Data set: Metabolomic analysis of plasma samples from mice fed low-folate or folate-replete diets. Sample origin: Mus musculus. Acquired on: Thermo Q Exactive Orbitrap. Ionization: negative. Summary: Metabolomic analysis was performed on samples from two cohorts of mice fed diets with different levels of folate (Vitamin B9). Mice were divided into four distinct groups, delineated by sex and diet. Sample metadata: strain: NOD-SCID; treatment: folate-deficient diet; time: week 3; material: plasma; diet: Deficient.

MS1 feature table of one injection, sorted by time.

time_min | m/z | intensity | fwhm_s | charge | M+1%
9.15 | 247.130 | 5.5e4 | 17 | - | -
9.15 | 285.034 | 5.5e4 | 19 | - | -
9.15 | 141.092 | 4.7e4 | 14 | - | -
9.15 | 217.116 | 4.6e4 | 7 | - | -
9.15 | 366.128 | 4.4e4 | 7 | - | -
9.15 | 214.947 | 4.3e4 | 7 | - | -
9.15 | 173.082 | 4.1e4 | 6 | - | -
9.15 | 124.041 | 3.8e4 | 20 | - | -
9.17 | 385.116 | 2.3e5 | 17 | 1 | 18
9.17 | 401.077 | 2.2e5 | 14 | - | -
9.17 | 141.017 | 1.8e5 | 15 | - | -
9.17 | 307.085 | 1.5e5 | 12 | - | -
9.17 | 390.145 | 1.4e5 | 12 | - | -
9.17 | 215.118 | 1.1e5 | 10 | - | -
9.17 | 267.073 | 9.6e4 | 13 | - | -
9.17 | 314.100 | 8.5e4 | 12 | - | -
9.17 | 91.778 | 8.1e4 | 27 | - | -
9.17 | 349.163 | 6.7e4 | 15 | - | -
9.17 | 633.136 | 6.5e4 | 15 | - | -
9.17 | 169.087 | 6.5e4 | 12 | - | -
9.17 | 217.808 | 6.1e4 | 8 | - | -
9.17 | 324.119 | 5.5e4 | 8 | - | -
9.17 | 389.088 | 5.3e4 | 6 | - | -
9.17 | 384.120 | 4.9e4 | 27 | - | -
9.17 | 625.149 | 4.7e4 | 14 | - | -
9.17 | 112.017 | 4.2e4 | 12 | - | -
9.17 | 137.105 | 4.2e4 | 10 | - | -
9.17 | 203.093 | 4.1e4 | 14 | - | -
9.17 | 175.025 | 4.1e4 | 26 | - | -
9.19 | 302.136 | 2.9e5 | 14 | 1 | 15
9.19 | 75.009 | 1.9e5 | 36 | - | -
9.19 | 217.039 | 1.7e5 | 9 | - | -
9.19 | 427.073 | 1.5e5 | 8 | - | -
9.19 | 111.009 | 1.4e5 | 12 | - | -
9.19 | 148.991 | 1.2e5 | 15 | - | -
9.19 | 347.076 | 7.9e4 | 32 | - | -
9.19 | 116.929 | 6.9e4 | 21 | - | -
9.19 | 300.121 | 6.6e4 | 31 | - | -
9.19 | 204.056 | 5.3e4 | 8 | - | -
9.19 | 221.155 | 5.1e4 | 9 | - | -
